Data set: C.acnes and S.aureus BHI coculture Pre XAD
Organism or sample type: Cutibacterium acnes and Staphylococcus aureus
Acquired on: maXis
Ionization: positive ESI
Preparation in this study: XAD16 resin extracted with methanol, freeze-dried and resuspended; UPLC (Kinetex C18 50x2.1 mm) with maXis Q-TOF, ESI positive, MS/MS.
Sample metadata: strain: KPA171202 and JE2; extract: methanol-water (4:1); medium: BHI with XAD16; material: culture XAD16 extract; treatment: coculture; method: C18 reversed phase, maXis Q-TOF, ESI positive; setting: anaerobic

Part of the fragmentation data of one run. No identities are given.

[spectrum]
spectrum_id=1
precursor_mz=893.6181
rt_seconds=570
mz|norm. int.
893.616|100
891.618|1
364.181|1
231.144|1
230.142|1
229.097|1
96.095|1

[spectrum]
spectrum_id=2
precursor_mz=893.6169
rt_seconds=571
mz|norm. int.
893.615|100
891.607|1
231.138|1
157.125|1

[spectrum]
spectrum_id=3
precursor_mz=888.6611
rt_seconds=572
mz|norm. int.
888.657|26
273.205|9
233.174|13
215.165|33
175.134|14
158.126|16
157.121|100
117.092|8
115.075|14
99.083|12

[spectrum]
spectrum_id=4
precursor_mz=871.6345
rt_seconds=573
mz|norm. int.
291.215|8
233.180|17
215.165|10
213.158|7
206.059|6
158.122|8
157.122|100
117.086|6
115.077|20
99.082|10

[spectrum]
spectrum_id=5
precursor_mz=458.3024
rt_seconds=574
mz|norm. int.
458.299|100
403.315|5
391.179|5
315.125|5
285.087|6
273.160|6
251.105|8
231.086|5
135.008|7
132.104|8

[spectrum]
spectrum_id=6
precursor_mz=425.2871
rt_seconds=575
mz|norm. int.
425.286|100
423.279|2
381.281|2
325.329|2
324.328|11
315.132|4
247.014|3
155.016|3
149.025|2
115.005|2

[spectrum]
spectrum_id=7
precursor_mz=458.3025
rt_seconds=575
mz|norm. int.
458.298|100
335.329|6
297.095|6
296.177|6
294.080|6
282.088|8
253.189|6
164.086|6
162.067|6
157.121|16

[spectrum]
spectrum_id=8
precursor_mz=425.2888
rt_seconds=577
mz|norm. int.
425.285|100
423.274|6
414.244|4
325.325|8
324.326|26
232.995|6
231.021|6
229.002|6
173.056|5
111.046|5

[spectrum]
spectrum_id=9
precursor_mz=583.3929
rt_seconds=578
mz|norm. int.
583.394|100
558.013|15
505.331|7
421.257|6
389.251|7
233.177|10
175.134|8
173.082|7
132.100|6
117.090|16

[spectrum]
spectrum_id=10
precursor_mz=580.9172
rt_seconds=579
mz|norm. int.
563.387|26
505.334|28
447.288|26
415.034|25
331.212|40
299.070|29
291.220|24
233.176|37
175.132|100
117.091|59

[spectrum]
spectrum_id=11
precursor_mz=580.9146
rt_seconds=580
mz|norm. int.
563.384|35
505.340|36
447.293|54
389.253|49
371.237|29
299.062|35
291.216|51
233.176|52
175.132|41
117.092|100

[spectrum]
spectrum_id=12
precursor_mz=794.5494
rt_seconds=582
mz|norm. int.
664.455|37
663.456|67
608.391|44
607.390|100
552.330|44
551.327|83
496.270|27
495.267|79
439.199|12
132.100|18
